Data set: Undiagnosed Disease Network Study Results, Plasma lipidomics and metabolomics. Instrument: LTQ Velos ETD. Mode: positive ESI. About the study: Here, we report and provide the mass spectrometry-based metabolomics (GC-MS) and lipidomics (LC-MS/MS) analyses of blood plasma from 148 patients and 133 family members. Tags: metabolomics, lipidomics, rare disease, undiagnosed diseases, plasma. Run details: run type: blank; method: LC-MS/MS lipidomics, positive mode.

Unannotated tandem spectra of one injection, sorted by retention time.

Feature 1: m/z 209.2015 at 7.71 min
msms = {191.1190: 999, 149.0307: 695, 182.1932: 575, 167.1627: 257, 139.0506: 176, 153.0536: 65, 88.9906: 42, 192.1278: 39, 108.9679: 35, 130.9341: 34, 151.1945: 32, 163.1984: 28, 181.0774: 26, 110.1086: 23, 134.9076: 21, 113.0817: 21}

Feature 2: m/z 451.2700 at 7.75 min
msms = {433.2462: 999, 391.2238: 178, 434.2928: 158, 365.6998: 134, 393.2088: 132, 410.0306: 106, 367.0952: 102, 419.3735: 96, 364.3078: 86, 257.2140: 85, 390.2692: 85, 415.0811: 80, 423.1478: 75, 377.2011: 75, 407.2147: 75, 443.2839: 73, 353.1655: 70, 293.0121: 59}

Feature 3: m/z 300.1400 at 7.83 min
msms = {282.1794: 999, 283.2252: 598, 241.1560: 260, 281.1473: 187, 258.1997: 186, 240.1228: 172, 272.2787: 155, 264.1325: 149, 254.2053: 146, 168.0407: 111, 213.0448: 65, 230.2091: 58, 218.8316: 57, 114.1557: 53, 181.8703: 52, 134.0467: 43, 158.1458: 39, 243.1006: 38}

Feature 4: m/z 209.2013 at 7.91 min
msms = {191.0115: 999, 148.8370: 810, 182.1817: 534, 167.0784: 504, 100.1242: 269, 181.1734: 140, 152.1519: 134, 176.9543: 128, 135.1345: 123, 163.0323: 102, 121.1241: 95, 153.1109: 91, 98.9912: 87, 189.9770: 77, 137.0388: 66, 107.9987: 57, 204.0615: 53, 85.0452: 52}

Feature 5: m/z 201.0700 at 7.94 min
msms = {88.1164: 999, 160.0161: 727, 141.0851: 496, 183.0566: 328, 168.8401: 285, 155.1023: 179, 114.0479: 129, 142.0272: 127, 157.1678: 107, 130.0194: 85, 115.0420: 62, 177.9834: 59, 127.0981: 52}

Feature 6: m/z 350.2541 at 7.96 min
msms = {171.0429: 999, 218.1021: 899, 332.2706: 136, 143.1267: 72, 114.9451: 54, 189.1095: 39, 144.0713: 36, 290.3580: 35, 117.0456: 32, 333.2098: 31, 216.9823: 21}

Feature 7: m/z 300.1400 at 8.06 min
msms = {282.2397: 999, 283.1663: 754, 258.1327: 248, 241.1872: 237, 272.3264: 192, 141.1152: 92, 114.1513: 85, 273.9633: 70, 199.1403: 69, 268.0967: 68, 283.8891: 68, 182.0433: 61, 256.1954: 54, 214.9044: 53, 198.1641: 49, 132.8400: 46, 171.8264: 45, 160.1347: 42}

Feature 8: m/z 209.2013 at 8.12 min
msms = {191.0304: 999, 149.0480: 813, 167.0548: 411, 182.1819: 392, 139.1032: 165, 181.0372: 117, 153.0966: 80, 182.8325: 65, 177.0923: 62, 112.0290: 60, 166.1225: 43, 164.0300: 41, 122.0206: 32, 109.0900: 31, 163.1138: 27, 119.0220: 25, 110.1321: 24}

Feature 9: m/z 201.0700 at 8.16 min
msms = {159.9155: 999, 88.0962: 372, 183.1143: 323, 113.9932: 255, 101.0898: 237, 89.0119: 85, 141.8974: 60, 115.0875: 55, 158.1022: 45, 84.9699: 39, 139.0153: 31}

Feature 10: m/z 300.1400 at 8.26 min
msms = {282.0245: 999, 283.1301: 935, 272.1989: 402, 241.0701: 216, 139.1206: 142, 265.2029: 141, 215.0053: 119, 258.8984: 112, 268.1692: 112, 242.0237: 105, 200.0729: 79, 212.0766: 67, 257.8820: 63, 114.0886: 50, 129.8716: 47, 254.1920: 47, 155.1106: 43, 184.1015: 32}

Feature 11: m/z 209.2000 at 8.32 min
msms = {191.0124: 999, 148.9388: 846, 166.9952: 524, 100.1010: 176, 139.1609: 150, 123.0171: 133, 98.9913: 82, 192.2365: 72, 147.1110: 71, 113.0506: 63, 190.1889: 59, 164.8729: 47, 124.0365: 40, 94.0451: 31, 152.8109: 23, 150.1741: 22}

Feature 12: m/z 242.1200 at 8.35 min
msms = {242.1210: 999, 106.0647: 12, 171.1127: 6, 98.9753: 6}

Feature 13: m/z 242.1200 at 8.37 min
msms = {224.0762: 999, 225.1753: 375, 201.0588: 281, 182.1268: 270, 154.8940: 257, 195.7959: 159, 81.0076: 147, 185.1869: 137, 208.9714: 128, 183.8159: 118, 206.1194: 117, 142.1096: 105, 168.1456: 99, 111.1163: 98, 183.0757: 96, 165.1409: 82, 181.1687: 80, 136.1078: 72}

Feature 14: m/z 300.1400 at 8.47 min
msms = {283.2041: 999, 282.2316: 931, 272.2714: 336, 268.1354: 257, 300.1371: 210, 254.1851: 140, 237.1003: 134, 258.2758: 107, 167.8484: 106, 153.0724: 104, 132.0866: 91, 150.9373: 91, 216.1662: 89, 97.1290: 88, 160.1989: 85, 172.1281: 85, 264.2395: 80, 277.9975: 74}

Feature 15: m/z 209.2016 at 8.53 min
msms = {191.0529: 999, 149.1195: 587, 167.0822: 358, 182.2355: 301, 153.1303: 270, 139.1740: 227, 135.1390: 137, 95.0920: 101, 107.0156: 63, 117.1311: 59, 163.2101: 55, 113.1346: 55, 173.1021: 44, 150.0869: 38, 151.0591: 36, 152.1769: 32, 110.0726: 28}

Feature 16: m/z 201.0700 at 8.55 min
msms = {141.0993: 999, 142.1618: 786, 183.1735: 456, 173.8234: 300, 184.0139: 281, 157.0929: 204, 129.0119: 143, 125.0245: 137, 158.0422: 100}

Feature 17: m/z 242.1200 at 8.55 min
msms = {242.1210: 999, 106.0648: 9, 98.9750: 8}

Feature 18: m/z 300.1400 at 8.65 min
msms = {282.1911: 999, 283.2265: 907, 240.9278: 335, 215.0944: 189, 264.1928: 188, 268.1005: 143, 223.1619: 123, 166.9870: 113, 258.2812: 112, 240.0104: 108, 216.8664: 101, 284.1606: 83, 168.0715: 79, 242.0616: 77, 213.1253: 75, 196.2142: 62, 243.1071: 62, 151.0774: 61}

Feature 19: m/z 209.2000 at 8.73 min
msms = {191.0393: 999, 148.9388: 572, 166.9699: 411, 182.1526: 387, 125.0301: 155, 139.0662: 140, 153.1046: 81, 168.0869: 74, 152.0988: 74, 191.9159: 72, 163.2073: 66, 112.9972: 58, 100.1217: 41, 98.0835: 41, 177.0679: 37, 136.1027: 28, 165.1030: 27, 126.0518: 26}

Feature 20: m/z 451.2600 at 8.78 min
msms = {433.2086: 999, 410.1798: 333, 434.2318: 237, 391.1774: 182, 363.1335: 178, 393.1378: 140, 390.4014: 116, 392.3306: 115, 364.1875: 106, 428.2350: 91, 243.1808: 89, 265.2122: 89, 407.4124: 80, 365.8814: 80, 377.3787: 79, 296.3510: 77, 417.3470: 77, 405.3716: 70}

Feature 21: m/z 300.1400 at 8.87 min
msms = {282.1654: 999, 283.1928: 962, 272.3432: 240, 257.8298: 215, 268.2435: 140, 241.1414: 136, 214.9368: 134, 197.0665: 112, 225.9693: 101, 158.1042: 98, 212.0925: 95, 265.1622: 92, 225.0157: 88, 242.0634: 87, 231.9191: 85, 254.2550: 78, 300.1368: 66, 224.0821: 56}

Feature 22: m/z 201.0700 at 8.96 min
msms = {159.9722: 999, 159.1275: 375, 183.1135: 209, 181.9916: 199, 128.9626: 170, 141.1043: 160, 157.8167: 89, 155.1015: 51, 160.9932: 49, 101.0820: 30, 114.0315: 27}

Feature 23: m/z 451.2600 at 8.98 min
msms = {433.2156: 999, 393.2433: 254, 434.4136: 227, 410.0912: 221, 415.2841: 111, 391.0735: 105, 366.0043: 103, 390.4325: 81, 405.1891: 74, 345.2794: 72, 271.1686: 70, 414.2527: 70, 365.2568: 58, 303.0879: 57, 377.2360: 56, 392.0347: 50, 421.8208: 49, 293.0561: 48}

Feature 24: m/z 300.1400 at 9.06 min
msms = {283.1008: 999, 282.0954: 887, 272.2215: 270, 240.0265: 230, 200.1087: 108, 254.2590: 93, 170.0822: 80, 160.0087: 72, 227.2422: 70, 258.1454: 70, 268.2354: 68, 202.1217: 66, 243.0532: 59, 225.0380: 56, 114.0515: 54, 283.7912: 54, 152.9614: 52, 186.1731: 47}

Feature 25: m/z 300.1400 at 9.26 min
msms = {282.2139: 999, 283.0818: 896, 268.1732: 228, 240.1453: 228, 254.1864: 149, 212.2037: 129, 264.1313: 125, 277.0319: 112, 241.0320: 110, 214.9754: 101, 108.9955: 95, 213.1494: 93, 259.0834: 80, 265.1761: 76, 257.8697: 71, 255.2252: 55, 196.0240: 41, 96.9998: 40}

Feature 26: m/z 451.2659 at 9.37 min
msms = {433.3405: 999, 434.1689: 426, 432.7314: 375, 410.0559: 372, 415.2633: 245, 439.8746: 206, 391.0373: 197, 357.2344: 135, 442.2103: 129, 377.2032: 123, 419.2050: 120, 393.0960: 114, 363.1319: 110, 409.0941: 103, 349.1454: 96, 405.3159: 92, 407.2104: 91, 163.0854: 85}

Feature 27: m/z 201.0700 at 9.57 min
msms = {88.0912: 999, 160.0338: 888, 159.0974: 756, 183.1083: 553, 142.0688: 551, 114.0436: 389, 141.0540: 338, 169.1992: 281, 177.8974: 214, 113.0383: 164, 183.9251: 82, 82.0873: 81, 154.0542: 80, 119.0888: 69, 127.1515: 61, 115.0279: 48}

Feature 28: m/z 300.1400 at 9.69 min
msms = {282.2803: 999, 283.2158: 723, 214.9077: 162, 241.0255: 150, 212.7824: 121, 223.1823: 119, 240.1569: 111, 173.0172: 85, 256.2041: 82, 144.1713: 69, 254.1989: 67, 268.0432: 64, 154.0451: 56, 264.0621: 55, 166.1828: 43, 224.0797: 42, 258.1022: 39, 115.9989: 31}

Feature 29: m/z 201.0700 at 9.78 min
msms = {159.9557: 999, 88.0997: 786, 183.1052: 525, 141.8923: 334, 184.1282: 319, 140.9700: 222, 143.1196: 192, 157.9152: 183, 178.1277: 181, 144.9585: 163, 114.0552: 140, 95.1217: 92, 160.8326: 71, 71.0945: 42}

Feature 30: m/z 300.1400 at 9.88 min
msms = {282.1516: 999, 283.1095: 688, 240.9411: 253, 272.2429: 247, 168.0188: 205, 240.1505: 151, 256.0730: 138, 268.3177: 122, 157.9217: 120, 244.1699: 119, 138.8822: 113, 212.1065: 109, 172.1183: 102, 264.3081: 100, 241.8640: 97, 97.1108: 93, 169.0366: 83, 154.1683: 78}

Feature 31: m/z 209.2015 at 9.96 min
msms = {191.1155: 999, 148.9785: 572, 166.9669: 372, 163.0980: 74, 141.0404: 70, 121.1170: 56, 177.0662: 54, 189.9847: 53, 99.0279: 51, 133.0215: 45, 149.8413: 42, 192.1914: 42, 136.9669: 36, 165.0980: 33, 81.1124: 27, 147.1563: 25, 169.9448: 25}

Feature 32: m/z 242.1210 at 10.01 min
msms = {224.1696: 999, 225.2516: 613, 214.1795: 389, 204.7662: 364, 199.1302: 286, 169.1169: 280, 112.0980: 261, 200.0694: 233, 111.0357: 204, 184.9983: 186, 181.0913: 173, 182.1865: 173, 183.0172: 140, 142.8810: 139, 166.0826: 138, 180.2075: 115, 183.9929: 97, 210.2107: 80}

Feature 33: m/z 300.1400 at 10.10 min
msms = {282.3016: 999, 283.2075: 576, 240.9564: 375, 198.9114: 245, 265.2565: 119, 224.1583: 96, 111.0248: 92, 258.1460: 83, 227.0087: 81, 281.1861: 77, 254.2384: 75, 200.1004: 64, 229.1297: 60, 270.0524: 59, 152.1657: 55, 197.9419: 52, 114.0871: 51, 240.1499: 50}

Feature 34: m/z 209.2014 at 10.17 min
msms = {191.0558: 999, 149.0403: 825, 167.1112: 328, 182.2088: 324, 139.0544: 179, 153.1046: 100, 181.1249: 80, 99.0811: 72, 152.1400: 47, 135.0479: 45, 163.1747: 37, 192.1704: 35, 85.0040: 35, 167.9822: 24}

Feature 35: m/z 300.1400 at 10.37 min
msms = {282.1437: 999, 283.0912: 863, 240.1484: 147, 152.1512: 98, 254.9579: 91, 242.0826: 72, 116.0093: 59, 199.0110: 54, 259.0627: 54, 243.1112: 51, 272.1935: 47, 215.9450: 47, 230.9972: 45, 239.1236: 33, 226.0253: 33, 257.2131: 32, 261.3224: 29, 172.1716: 29}

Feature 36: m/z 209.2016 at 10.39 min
msms = {191.2124: 999, 149.0269: 523, 166.9909: 288, 177.2095: 132, 139.1342: 83, 145.1378: 62, 150.1005: 55, 111.1345: 47, 151.1193: 45, 109.1462: 37, 133.1610: 34}

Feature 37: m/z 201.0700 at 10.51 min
msms = {159.9160: 999, 182.9355: 747, 141.9522: 348, 154.8644: 325, 109.0817: 197, 184.1083: 133, 140.9217: 114, 129.0339: 98, 114.0829: 69, 123.9988: 64, 99.0304: 61, 145.0804: 30}

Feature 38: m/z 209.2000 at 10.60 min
msms = {191.0172: 999, 149.0577: 740, 182.2038: 482, 166.8736: 475, 103.0103: 92, 135.0685: 87, 153.1028: 75, 150.0056: 72, 150.9734: 59, 137.1762: 59, 147.1365: 52, 192.0502: 52, 176.9910: 49, 163.0044: 44, 121.0357: 31, 111.0927: 27, 165.0594: 26}

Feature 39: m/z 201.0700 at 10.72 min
msms = {160.0238: 999, 182.9047: 521, 141.0893: 520, 142.0699: 338, 183.9954: 296, 165.0226: 274, 114.1240: 257, 101.0999: 163, 137.0321: 124, 158.0831: 84, 178.0964: 69, 170.9327: 52}

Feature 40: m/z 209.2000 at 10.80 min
msms = {191.1292: 999, 149.0725: 570, 166.9771: 381, 163.1966: 99, 177.0853: 96, 100.1247: 84, 165.1003: 66, 192.0913: 37, 98.9426: 34, 85.0946: 33, 151.1103: 30}

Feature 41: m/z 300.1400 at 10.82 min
msms = {283.2891: 999, 282.2373: 781, 240.0509: 156, 264.2288: 151, 241.0791: 144, 213.1209: 134, 248.2073: 133, 184.1680: 87, 265.2059: 76, 128.1102: 69, 252.1794: 62, 229.2405: 56, 196.8891: 52, 114.1267: 47, 134.0228: 44, 199.9581: 41, 257.8609: 38, 242.1793: 38}

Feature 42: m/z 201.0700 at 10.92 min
msms = {183.0893: 999, 159.9564: 701, 141.1052: 462, 142.0766: 406, 158.9124: 292, 184.1232: 87, 169.0984: 80, 110.9457: 62, 157.8003: 58, 156.0453: 54}

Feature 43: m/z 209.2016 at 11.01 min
msms = {191.0323: 999, 149.0135: 618, 182.0895: 382, 166.1008: 151, 167.0182: 129, 153.1534: 126, 150.0860: 83, 135.0371: 82, 173.0942: 68, 110.1405: 57, 191.9803: 55, 100.0554: 50, 180.9939: 44, 122.9862: 34, 167.8972: 28, 111.0197: 25, 125.9472: 23, 151.0890: 22}

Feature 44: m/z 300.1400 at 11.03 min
msms = {282.2166: 999, 283.2972: 505, 241.1264: 378, 258.1355: 185, 240.1376: 152, 168.1012: 134, 259.3127: 96, 271.2529: 78, 242.2148: 69, 264.2047: 63, 256.1976: 58, 115.0805: 54, 217.2238: 54, 217.9894: 52, 88.0605: 52, 236.0358: 51, 123.0227: 50, 265.7852: 50}

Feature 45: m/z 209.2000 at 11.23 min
msms = {191.0299: 999, 149.0096: 698, 166.9623: 325, 182.1723: 260, 139.1264: 192, 150.9632: 77, 152.0058: 75, 153.1009: 42, 100.0735: 39, 137.0653: 35, 149.9812: 34, 162.9756: 30, 99.0128: 30}

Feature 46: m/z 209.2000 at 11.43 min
msms = {191.0261: 999, 149.0328: 644, 166.9066: 503, 182.0989: 224, 139.0723: 135, 192.0621: 96, 150.8368: 94, 113.0157: 74, 153.0267: 52, 152.1194: 50, 195.0331: 44, 173.0098: 40, 139.9139: 31, 123.1109: 26}

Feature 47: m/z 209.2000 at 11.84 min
msms = {191.1134: 999, 149.0086: 851, 167.0440: 770, 182.1949: 307, 153.0820: 301, 139.1076: 272, 125.0332: 177, 168.1205: 143, 113.0503: 129, 147.1536: 122, 98.9437: 90, 100.1236: 89, 137.0863: 88, 133.0034: 68, 123.0583: 67, 152.1729: 55, 111.0013: 39, 85.0424: 33}

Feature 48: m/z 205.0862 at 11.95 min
msms = {205.0871: 999, 93.9459: 100}

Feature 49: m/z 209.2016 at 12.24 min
msms = {190.9799: 999, 148.9610: 842, 167.0625: 542, 182.1581: 476, 135.0433: 139, 163.1757: 118, 177.1562: 99, 168.0125: 82, 152.0879: 66, 180.1454: 60, 173.2212: 56, 151.0658: 55, 141.1066: 37, 191.9529: 32, 95.1179: 31}

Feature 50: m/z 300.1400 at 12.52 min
msms = {282.1233: 999, 283.3109: 801, 241.0251: 174, 240.1687: 158, 242.0912: 145, 211.0469: 113, 258.0007: 107, 254.1655: 105, 265.3017: 94, 156.1279: 86, 259.0444: 74, 117.1081: 73, 225.2428: 68, 236.2915: 68, 214.9590: 67, 170.1503: 65, 177.0042: 63, 180.0321: 62}

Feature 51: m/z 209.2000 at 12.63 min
msms = {190.9676: 999, 148.9975: 573, 166.9861: 285, 182.0751: 113, 139.1635: 90, 153.1358: 76, 163.1691: 64, 100.0882: 45, 177.0970: 44, 147.1183: 36, 151.0486: 31, 181.0294: 29, 107.0972: 27, 108.9065: 27, 103.0232: 25}

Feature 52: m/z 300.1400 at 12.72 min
msms = {283.1056: 999, 282.1329: 743, 241.0574: 300, 240.1743: 155, 211.1100: 143, 212.1708: 112, 259.1244: 97, 186.1062: 97, 272.2544: 85, 268.0355: 83, 114.1245: 77, 265.1873: 77, 238.7255: 77, 242.0444: 66, 117.1277: 56, 167.1941: 54, 236.1494: 53, 253.2169: 51}

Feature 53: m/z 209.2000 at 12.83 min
msms = {191.1589: 999, 149.1194: 523, 167.0151: 307, 181.0229: 228, 182.1739: 188, 190.0593: 119, 151.1143: 91, 176.9779: 85, 83.0995: 81, 167.9035: 73, 113.1510: 65, 153.0150: 60, 163.0728: 40, 121.9978: 34, 164.1030: 31, 145.1290: 21}

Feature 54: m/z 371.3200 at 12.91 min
msms = {129.0547: 999, 111.0440: 889, 101.0596: 358, 133.0861: 235, 147.0654: 203, 371.3196: 151, 209.0794: 149, 268.2643: 112, 216.9504: 46, 96.0028: 43, 128.9535: 39, 259.1864: 35, 123.0613: 34, 95.0101: 33}

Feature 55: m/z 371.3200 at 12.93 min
msms = {259.1046: 999, 128.9588: 405, 241.0083: 280, 146.9587: 255, 110.9702: 97, 353.3108: 90, 283.1919: 36, 362.2826: 34, 132.9971: 31, 327.1844: 30, 355.1408: 29, 354.1677: 29, 297.2517: 27, 209.1284: 24, 313.2046: 24, 268.1986: 21}

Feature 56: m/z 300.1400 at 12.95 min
msms = {283.2315: 999, 282.1681: 778, 241.1745: 492, 240.2206: 360, 199.1961: 188, 265.2076: 184, 256.1730: 84, 244.3029: 84, 238.2581: 79, 263.9100: 78, 259.0132: 73, 237.1301: 72, 187.1369: 71, 203.9139: 63, 242.0157: 62, 191.1738: 58, 196.1040: 42, 281.2568: 41}

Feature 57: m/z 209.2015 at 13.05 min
msms = {190.9937: 999, 149.0600: 537, 167.1133: 287, 138.9327: 146, 150.9933: 112, 147.1095: 96, 100.1283: 95, 181.2261: 78, 192.0145: 72, 153.0716: 69, 109.1082: 64, 95.0405: 46, 168.1257: 45, 69.0614: 44, 165.9141: 33}

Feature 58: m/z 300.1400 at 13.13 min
msms = {283.0643: 999, 282.1467: 902, 186.0259: 184, 240.9327: 183, 258.1192: 138, 242.0153: 128, 240.0240: 121, 264.1841: 85, 256.1109: 78, 88.0965: 68, 199.1924: 64, 83.9382: 60, 178.1150: 55, 152.0478: 55, 223.1862: 54, 239.2189: 54, 244.2921: 53, 123.0171: 42}

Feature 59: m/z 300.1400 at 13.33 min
msms = {283.1744: 999, 282.1218: 397, 240.9751: 202, 240.1504: 153, 215.0363: 114, 264.0453: 112, 169.9661: 69, 251.7357: 67, 192.1912: 50, 272.3014: 47, 207.1386: 44, 137.0910: 43, 226.1516: 42, 255.1939: 41, 254.1076: 41, 166.0745: 35, 214.2192: 31, 213.2680: 27}

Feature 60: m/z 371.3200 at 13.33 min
msms = {129.0547: 999, 111.0440: 936, 101.0595: 305, 133.0862: 223, 147.0653: 193, 371.3217: 121, 268.2626: 117, 209.0786: 108, 283.1138: 90, 177.1116: 68, 211.0935: 66, 223.0927: 42, 355.3185: 41, 321.7048: 37, 256.1034: 36, 178.2047: 33, 147.9755: 33}

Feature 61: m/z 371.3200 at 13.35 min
msms = {259.1452: 999, 241.0302: 405, 128.9736: 386, 146.9463: 358, 110.9975: 84, 313.3147: 74, 353.1328: 72, 268.2604: 71, 283.0894: 60, 354.3667: 51, 177.0121: 48, 355.0976: 41, 133.0794: 38, 327.2107: 31, 311.1134: 21}

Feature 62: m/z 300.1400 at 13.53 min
msms = {283.2892: 999, 282.2422: 468, 241.0610: 219, 240.1784: 181, 214.9665: 108, 200.0421: 106, 114.0360: 83, 173.0898: 75, 258.1032: 73, 242.2541: 72, 221.0620: 69, 187.9017: 60, 159.0712: 51, 264.1935: 46, 170.2036: 46, 196.7648: 45, 256.9376: 36, 145.1827: 36}

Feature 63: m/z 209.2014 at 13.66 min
msms = {191.1052: 999, 149.0190: 555, 166.8546: 437, 139.1795: 247, 163.0453: 155, 151.0846: 122, 135.1586: 114, 109.0325: 81, 153.1497: 72, 133.0729: 68, 173.0938: 61, 192.0478: 61, 150.0515: 49, 109.9699: 43, 100.1235: 22}

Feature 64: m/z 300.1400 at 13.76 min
msms = {282.2363: 999, 283.0669: 713, 240.0483: 319, 265.1493: 254, 264.0869: 127, 254.0802: 120, 240.9221: 104, 256.1395: 97, 117.0322: 84, 268.1686: 82, 193.8966: 77, 284.0422: 77, 195.0824: 69, 160.1026: 69, 212.0939: 68, 266.1657: 57, 214.9523: 56, 168.9622: 52}

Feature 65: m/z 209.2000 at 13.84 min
msms = {191.0250: 999, 148.9969: 866, 167.1592: 268, 182.1976: 195, 181.1966: 143, 177.0330: 130, 168.0979: 97, 192.1031: 79, 111.0766: 73, 134.8929: 70, 125.1064: 63, 97.0657: 49, 153.1032: 42, 162.8665: 36, 103.0208: 31, 109.0018: 24}

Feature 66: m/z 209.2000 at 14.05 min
msms = {190.9462: 999, 149.0031: 543, 167.0854: 278, 139.0953: 153, 152.9334: 108, 100.1236: 87, 173.1281: 76, 151.1549: 68, 163.0457: 66, 123.0374: 34, 177.1110: 26, 132.9856: 25}

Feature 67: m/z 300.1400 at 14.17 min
msms = {282.2298: 999, 283.1707: 719, 240.9850: 135, 240.1660: 110, 157.0725: 99, 72.1013: 67, 272.3052: 64, 230.2864: 62, 197.2086: 58, 214.8923: 53, 187.0585: 48, 152.0465: 47, 132.9020: 35, 259.0386: 35, 176.0715: 32, 284.1602: 30, 109.0937: 30, 226.2345: 29}

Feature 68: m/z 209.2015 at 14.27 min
msms = {191.0383: 999, 149.0246: 572, 166.8482: 459, 182.1766: 375, 139.0753: 156, 163.1003: 153, 167.8829: 92, 140.0960: 70, 153.1299: 68, 193.1037: 47, 149.9215: 35, 135.1465: 33, 177.1913: 27, 110.1121: 25, 192.0700: 22, 124.9853: 21, 121.0249: 20, 151.0948: 20}

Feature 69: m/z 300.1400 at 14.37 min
msms = {283.1845: 999, 282.2244: 699, 241.1078: 433, 268.2928: 204, 240.1193: 175, 186.0223: 143, 242.0556: 131, 214.9119: 130, 208.0751: 123, 265.1960: 116, 213.1722: 101, 168.0968: 96, 199.1735: 87, 227.1298: 85, 114.0515: 77, 203.1968: 70, 257.1236: 68, 118.9691: 66}

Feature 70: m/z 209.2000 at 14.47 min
msms = {190.9940: 999, 148.9063: 606, 182.2139: 235, 166.9670: 200, 139.0113: 187, 122.9950: 147, 100.0663: 115, 151.0729: 96, 192.1583: 95, 166.0806: 95, 109.0912: 93, 134.9740: 86, 152.9408: 67, 177.2232: 51, 124.1318: 47, 125.0833: 44, 152.0063: 42, 95.1228: 36}

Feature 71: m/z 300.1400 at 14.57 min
msms = {283.2435: 999, 282.2545: 991, 258.1310: 258, 240.2597: 205, 242.0826: 183, 227.1700: 175, 155.8317: 159, 265.2718: 156, 199.2281: 130, 241.1811: 130, 256.1702: 114, 168.0280: 101, 268.3146: 93, 226.2173: 76, 139.0879: 70, 274.0275: 69, 212.0585: 69, 228.1913: 59}

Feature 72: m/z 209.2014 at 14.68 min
msms = {191.1477: 999, 148.9858: 786, 182.2076: 364, 167.0738: 356, 121.0889: 87, 153.1684: 75, 82.0947: 61, 100.1141: 59, 97.1226: 59, 163.0882: 57, 167.9360: 49, 139.0391: 42, 128.9288: 31, 149.8588: 24, 151.1453: 20}

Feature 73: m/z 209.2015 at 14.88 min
msms = {191.0218: 999, 148.9915: 937, 167.0952: 476, 182.1554: 414, 139.0715: 216, 100.0166: 89, 191.9690: 70, 153.1522: 69, 181.1198: 60, 163.2025: 60, 123.0349: 59, 121.0275: 57, 168.0366: 53, 124.8382: 43, 149.8916: 39, 110.0723: 28, 146.8669: 27, 103.0961: 26}

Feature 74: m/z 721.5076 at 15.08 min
msms = {636.2111: 999, 703.5829: 740, 663.5294: 660, 661.4511: 574, 704.4443: 486, 637.0484: 475, 658.1388: 310, 563.2021: 282, 662.1972: 235, 647.4890: 222, 614.9755: 202, 337.1161: 197, 373.1356: 187, 640.5245: 162, 599.3404: 157, 579.1998: 155, 702.8177: 153, 372.0858: 151}
